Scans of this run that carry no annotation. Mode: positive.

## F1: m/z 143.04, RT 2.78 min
120.024   100
102.013   14
125.096   10
101.950   7
107.086   5
117.966   3
101.071   3
116.966   2

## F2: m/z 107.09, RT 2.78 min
105.070   100
105.045   11
104.120   8

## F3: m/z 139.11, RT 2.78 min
115.970   100
139.112   18
121.028   11
121.101   7
116.966   5

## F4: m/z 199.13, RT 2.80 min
199.130   100
111.117   55
125.002   48
193.948   44
158.003   32
100.076   32
106.992   25
121.101   10
140.047   8
163.148   8
142.981   7
176.012   7
120.109   6
174.935   5

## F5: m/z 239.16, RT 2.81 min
239.162   100
192.948   34
200.918   18
215.964   12
218.929   11
163.076   7
147.914   5
105.034   5
135.117   5
177.816   5
118.834   4
126.941   4

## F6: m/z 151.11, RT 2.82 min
107.086   100
151.111   73
128.019   64
109.101   37
109.065   31
105.070   24
133.101   24
123.081   21
117.966   18
110.009   8
123.117   7
140.983   6
100.025   5
116.966   4

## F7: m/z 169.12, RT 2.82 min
107.086   100
151.112   41
109.101   24
123.117   23
169.122   15
117.966   10
133.101   10
140.983   6
123.081   6
109.065   5
116.966   4
141.055   3
111.080   3

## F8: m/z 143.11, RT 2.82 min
120.024   100
102.013   13
143.107   13
125.096   10
101.950   8
114.965   6
107.086   5
118.963   3
119.961   3
116.966   3
117.966   3
101.071   2

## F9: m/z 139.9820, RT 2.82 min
116.966   100
139.982   87

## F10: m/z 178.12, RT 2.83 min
178.122   100
119.049   28
172.952   13
154.942   7
154.968   3
150.027   2
136.931   2

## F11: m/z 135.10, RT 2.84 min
107.086   100
107.050   18
105.070   5
116.966   4
109.065   3
119.061   2

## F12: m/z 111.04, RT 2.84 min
111.081   100
111.044   49

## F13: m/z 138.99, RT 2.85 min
115.970   100
121.029   16
121.101   8
113.964   4

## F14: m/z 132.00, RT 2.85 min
122.019   100
113.964   37
104.009   8
132.004   3

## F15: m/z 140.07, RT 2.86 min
116.966   100
140.068   13

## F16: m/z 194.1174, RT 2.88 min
194.117   100
135.044   38
170.973   35
141.970   18
142.978   13
136.112   9
116.966   3
147.957   2
156.957   2
152.962   2
107.050   2
188.925   1
118.954   1

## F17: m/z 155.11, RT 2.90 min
113.964   100
131.974   26
109.101   11
155.107   6
137.132   5
137.096   5
109.065   2

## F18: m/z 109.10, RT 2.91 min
109.101   100
105.851   3
105.944   3

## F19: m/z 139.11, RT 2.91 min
115.970   100
139.112   17
121.029   11
116.966   7
121.101   4

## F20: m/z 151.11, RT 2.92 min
107.086   100
151.112   50
128.019   41
109.101   35
109.065   27
133.101   25
117.966   22
116.966   17
123.117   15
123.080   15
105.070   14
100.025   7
140.982   7
110.009   5
146.029   4
123.045   4
139.982   3

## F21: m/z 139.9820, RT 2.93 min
116.966   100
139.982   91

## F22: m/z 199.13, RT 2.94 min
199.130   100
111.117   74
125.002   50
100.076   41
158.002   41
106.992   38
193.947   32
121.102   10
163.148   8
176.012   6
133.948   6
142.982   6
185.941   5

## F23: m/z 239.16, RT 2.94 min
239.161   100
192.948   40
200.918   38
215.963   18
163.075   13
105.034   12
115.093   8
179.212   8

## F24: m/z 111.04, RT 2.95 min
111.081   100
111.044   45
111.092   14

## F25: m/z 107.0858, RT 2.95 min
107.086   100
105.070   52
105.045   5

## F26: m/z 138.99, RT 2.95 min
115.970   100
121.028   13
121.101   8

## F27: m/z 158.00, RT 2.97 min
125.003   100
106.992   71
158.003   5
102.092   3

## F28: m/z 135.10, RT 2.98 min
107.086   100
107.049   17
105.070   10

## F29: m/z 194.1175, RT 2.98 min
194.117   100
135.044   33
170.973   31
141.970   17
142.978   9
136.112   6
107.049   5
156.957   4
118.954   2
116.966   2
147.957   2
152.962   2
144.961   2
108.081   1

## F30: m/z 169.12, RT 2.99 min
107.086   100
151.112   38
123.117   36
109.101   27
117.966   17
169.122   15
133.101   13
140.983   6
109.065   5
116.966   5
123.080   4
144.959   3

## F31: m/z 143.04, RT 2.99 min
120.024   100
102.013   14
125.096   12
101.950   8
101.071   6
114.965   5
119.961   3
107.086   2
116.966   2
118.963   2
117.966   2

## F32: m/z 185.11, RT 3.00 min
162.101   100
121.101   87
114.957   85
116.972   81
107.086   81
149.132   78
117.980   74
143.996   63
167.142   61
167.106   60
125.986   56
161.100   50

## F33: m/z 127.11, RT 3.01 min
109.101   100
109.065   39
127.112   19
116.966   15
102.971   9

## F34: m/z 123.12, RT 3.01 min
123.117   100
117.966   49
116.966   27
100.025   24
105.034   9

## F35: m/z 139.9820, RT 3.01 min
116.966   100
139.982   84

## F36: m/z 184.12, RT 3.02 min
161.099   100
101.950   23
113.964   18
139.982   10
114.966   7
141.978   7
142.960   6
143.088   6
155.977   6
119.960   6
160.135   5
111.882   4

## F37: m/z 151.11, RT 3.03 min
107.086   100
151.112   54
128.019   45
109.065   32
109.101   28
105.070   25
133.101   21
110.009   18
117.966   14
123.117   7
116.966   7
123.080   5
123.044   5
146.030   4
140.983   3
139.881   3

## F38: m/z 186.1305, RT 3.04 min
163.115   100
145.104   33
107.052   6

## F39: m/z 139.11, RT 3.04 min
115.970   100
139.112   19
121.028   15
116.966   8
121.101   8
113.964   4

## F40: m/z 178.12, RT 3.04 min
178.122   100
119.049   31
172.953   14
154.941   10
154.969   7
136.931   3

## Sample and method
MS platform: qExactive
Run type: blank
Method: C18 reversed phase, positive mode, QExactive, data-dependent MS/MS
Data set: Fermentation Festival Samples GNPS
Repository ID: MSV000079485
